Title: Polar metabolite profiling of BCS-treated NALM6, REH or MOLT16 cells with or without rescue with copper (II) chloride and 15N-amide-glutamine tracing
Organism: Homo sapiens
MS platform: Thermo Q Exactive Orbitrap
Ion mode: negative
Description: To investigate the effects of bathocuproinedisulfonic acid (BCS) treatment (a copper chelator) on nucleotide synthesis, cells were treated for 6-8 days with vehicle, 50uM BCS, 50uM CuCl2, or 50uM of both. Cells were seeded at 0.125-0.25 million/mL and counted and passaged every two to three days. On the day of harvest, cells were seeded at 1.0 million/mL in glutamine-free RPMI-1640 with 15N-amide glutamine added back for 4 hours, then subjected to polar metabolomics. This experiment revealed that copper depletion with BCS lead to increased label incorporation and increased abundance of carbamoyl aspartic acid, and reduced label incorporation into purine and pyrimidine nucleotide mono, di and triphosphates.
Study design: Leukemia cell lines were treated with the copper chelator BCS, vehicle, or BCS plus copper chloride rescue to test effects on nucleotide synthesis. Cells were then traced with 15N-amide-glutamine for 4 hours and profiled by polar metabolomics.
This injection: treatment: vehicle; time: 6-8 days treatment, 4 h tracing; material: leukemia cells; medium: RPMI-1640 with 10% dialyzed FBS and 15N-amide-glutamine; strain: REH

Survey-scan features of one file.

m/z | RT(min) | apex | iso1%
160.026 | 8.58 | 1.3e6 | -
208.987 | 8.58 | 1.2e6 | -
206.032 | 8.58 | 1.1e6 | -
202.974 | 8.58 | 1.0e6 | -
229.987 | 8.58 | 9.5e5 | -
298.026 | 8.58 | 8.1e5 | -
235.047 | 8.58 | 7.5e5 | -
310.050 | 8.58 | 7.4e5 | -
140.985 | 8.58 | 7.3e5 | -
350.976 | 8.58 | 6.8e5 | -
313.018 | 8.58 | 6.3e5 | 29
155.001 | 8.58 | 6.1e5 | -
321.047 | 8.58 | 5.7e5 | -
222.993 | 8.58 | 5.4e5 | -
174.042 | 8.58 | 5.3e5 | -
275.014 | 8.58 | 5.2e5 | -
408.047 | 8.58 | 4.9e5 | -
128.001 | 8.58 | 4.7e5 | -
245.972 | 8.58 | 4.1e5 | -
153.994 | 8.58 | 3.6e5 | -
410.960 | 8.58 | 3.5e5 | -
275.980 | 8.58 | 3.5e5 | -
395.008 | 8.58 | 3.3e5 | -
297.023 | 8.58 | 3.1e5 | -
273.074 | 8.58 | 3.0e5 | -
398.058 | 8.58 | 3.0e5 | -
261.981 | 8.58 | 2.9e5 | -
407.064 | 8.58 | 2.8e5 | -
403.061 | 8.58 | 2.6e5 | -
345.045 | 8.58 | 2.6e5 | -
373.079 | 8.58 | 2.5e5 | -
353.073 | 8.58 | 2.4e5 | -
331.029 | 8.58 | 2.4e5 | -
406.993 | 8.58 | 2.2e5 | -
359.024 | 8.58 | 2.1e5 | -
243.052 | 8.58 | 2.0e5 | -
495.081 | 8.58 | 2.0e5 | -
318.084 | 8.58 | 2.0e5 | -
232.047 | 8.58 | 1.9e5 | -
382.066 | 8.58 | 1.9e5 | -
335.072 | 8.58 | 1.7e5 | -
379.033 | 8.60 | 2.5e6 | -
409.044 | 8.60 | 1.5e6 | -
346.031 | 8.60 | 1.2e6 | 29
226.013 | 8.60 | 9.8e5 | -
371.048 | 8.60 | 3.7e5 | -
293.052 | 8.60 | 3.4e5 | -
209.031 | 8.61 | 1.9e6 | -
85.030 | 8.61 | 1.2e6 | -
228.994 | 8.61 | 8.5e5 | -
199.806 | 8.61 | 8.3e5 | -
277.057 | 8.61 | 7.4e5 | -
396.971 | 8.61 | 7.2e5 | -
119.037 | 8.61 | 6.9e5 | -
378.037 | 8.61 | 6.1e5 | -
204.971 | 8.61 | 4.4e5 | -
406.044 | 8.61 | 4.0e5 | -
319.031 | 8.61 | 3.8e5 | -
286.057 | 8.61 | 3.7e5 | -
162.841 | 8.61 | 3.4e5 | -
269.880 | 8.61 | 2.6e5 | -
405.068 | 8.61 | 2.5e5 | -
351.013 | 8.61 | 2.4e5 | -
259.027 | 8.61 | 2.4e5 | -
359.043 | 8.61 | 2.3e5 | -
322.981 | 8.61 | 2.2e5 | -
303.036 | 8.61 | 2.1e5 | -
405.048 | 8.61 | 2.1e5 | -
233.031 | 8.61 | 1.9e5 | -
324.047 | 8.61 | 1.9e5 | -
321.066 | 8.61 | 1.9e5 | -
332.993 | 8.61 | 1.8e5 | -
375.038 | 8.61 | 1.8e5 | -
377.053 | 8.61 | 1.8e5 | -
343.046 | 8.61 | 1.8e5 | -
356.055 | 8.61 | 1.8e5 | -
245.079 | 8.61 | 1.8e5 | -
287.042 | 8.61 | 1.8e5 | -
427.054 | 8.61 | 1.8e5 | -
404.046 | 8.61 | 1.7e5 | -
397.044 | 8.61 | 1.7e5 | -
195.812 | 8.63 | 1.2e6 | -
366.971 | 8.63 | 2.1e5 | -
281.029 | 8.63 | 2.1e5 | -
405.029 | 8.66 | 3.0e5 | -
587.997 | 8.66 | 2.9e5 | -
509.016 | 8.66 | 2.0e5 | -
350.976 | 8.68 | 9.4e5 | -
229.987 | 8.68 | 6.0e5 | -
309.047 | 8.71 | 2.7e6 | -
279.054 | 8.71 | 1.4e6 | -
228.994 | 8.71 | 1.2e6 | -
226.013 | 8.71 | 8.1e5 | -
231.052 | 8.71 | 7.5e5 | -
355.052 | 8.71 | 6.3e5 | -
423.090 | 8.71 | 5.7e5 | -
393.080 | 8.71 | 3.5e5 | -
242.081 | 8.75 | 1.7e6 | -
292.073 | 8.75 | 1.7e6 | -
323.063 | 8.75 | 1.0e6 | -
276.988 | 8.75 | 9.1e5 | -
439.149 | 8.75 | 6.8e5 | -
291.084 | 8.75 | 5.7e5 | -
232.067 | 8.75 | 2.5e5 | -
264.073 | 8.75 | 1.8e5 | -
252.034 | 8.75 | 1.7e5 | -
364.992 | 8.77 | 1.4e6 | -
365.994 | 8.77 | 8.3e5 | -
426.938 | 8.77 | 6.3e5 | -
350.976 | 8.77 | 5.6e5 | -
275.014 | 8.77 | 5.5e5 | -
375.086 | 8.80 | 8.7e5 | 22
305.052 | 8.80 | 7.2e5 | -
110.993 | 8.80 | 4.5e5 | -
280.973 | 8.80 | 1.9e5 | -
138.988 | 8.83 | 2.4e6 | -
130.053 | 8.83 | 2.2e6 | -
152.990 | 8.83 | 2.1e6 | 10
169.993 | 8.83 | 1.8e6 | -
139.986 | 8.83 | 1.5e6 | -
145.010 | 8.83 | 1.4e6 | -
195.052 | 8.83 | 1.4e6 | -
75.009 | 8.83 | 1.1e6 | -
197.023 | 8.83 | 1.1e6 | -
141.032 | 8.83 | 1.1e6 | -
151.005 | 8.83 | 9.9e5 | -
125.026 | 8.83 | 9.0e5 | -
124.000 | 8.83 | 8.1e5 | -
199.984 | 8.83 | 7.8e5 | -
133.016 | 8.83 | 7.8e5 | -
234.063 | 8.83 | 7.3e5 | -
310.067 | 8.83 | 6.6e5 | -
179.021 | 8.83 | 6.6e5 | -
145.024 | 8.83 | 5.6e5 | -
88.041 | 8.83 | 5.5e5 | -
294.070 | 8.83 | 5.3e5 | -
187.023 | 8.83 | 5.2e5 | -
155.037 | 8.83 | 4.9e5 | -
122.993 | 8.83 | 4.8e5 | -
215.057 | 8.83 | 4.3e5 | -
110.026 | 8.83 | 4.1e5 | -
562.954 | 8.83 | 4.0e5 | -
162.042 | 8.83 | 3.9e5 | -
143.037 | 8.83 | 3.8e5 | -
223.000 | 8.83 | 3.4e5 | -
96.960 | 8.83 | 3.0e5 | -
153.032 | 8.83 | 2.9e5 | -
448.123 | 8.83 | 2.9e5 | -
123.063 | 8.83 | 2.8e5 | -
354.058 | 8.83 | 2.8e5 | -
166.016 | 8.83 | 2.7e5 | -
142.016 | 8.83 | 2.5e5 | -
432.061 | 8.83 | 2.4e5 | -
98.743 | 8.83 | 2.2e5 | -
170.011 | 8.83 | 2.2e5 | -
243.084 | 8.83 | 2.1e5 | -
349.999 | 8.83 | 2.1e5 | -
193.025 | 8.83 | 2.0e5 | -
394.931 | 8.83 | 2.0e5 | -
148.995 | 8.83 | 2.0e5 | -
222.993 | 8.83 | 1.9e5 | -
131.037 | 8.83 | 1.8e5 | -
395.007 | 8.83 | 1.7e5 | -
143.109 | 8.83 | 1.7e5 | -
112.006 | 8.83 | 1.6e5 | -
256.096 | 8.85 | 1.5e6 | 8
422.144 | 8.85 | 8.4e5 | 18
233.067 | 8.85 | 5.9e5 | -
357.068 | 8.85 | 5.6e5 | -
369.085 | 8.85 | 4.6e5 | 17
312.066 | 8.85 | 4.5e5 | -
307.031 | 8.85 | 4.4e5 | -
325.042 | 8.85 | 4.1e5 | -
226.013 | 8.85 | 3.7e5 | -
331.089 | 8.85 | 3.4e5 | -
98.025 | 8.85 | 3.3e5 | -
284.042 | 8.85 | 3.2e5 | -
451.091 | 8.85 | 3.0e5 | -
333.045 | 8.85 | 2.8e5 | -
273.073 | 8.85 | 2.7e5 | -
183.014 | 8.85 | 2.7e5 | -
391.090 | 8.85 | 2.6e5 | -
226.049 | 8.85 | 2.5e5 | -
295.067 | 8.85 | 2.4e5 | -
251.078 | 8.85 | 2.2e5 | -
114.021 | 8.85 | 2.2e5 | -
374.090 | 8.85 | 2.1e5 | -
373.045 | 8.85 | 2.1e5 | -
345.068 | 8.85 | 1.8e5 | -
91.022 | 8.85 | 1.8e5 | -
402.118 | 8.87 | 4.7e5 | -
80.965 | 8.88 | 1.0e6 | -
129.032 | 8.88 | 3.4e5 | -
83.025 | 8.88 | 3.3e5 | -
86.025 | 8.88 | 2.9e5 | -
99.020 | 8.88 | 2.3e5 | -
383.065 | 8.93 | 2.7e6 | 14
319.048 | 8.93 | 2.4e6 | 9
439.091 | 8.93 | 2.3e6 | 20
307.048 | 8.93 | 2.1e6 | 10
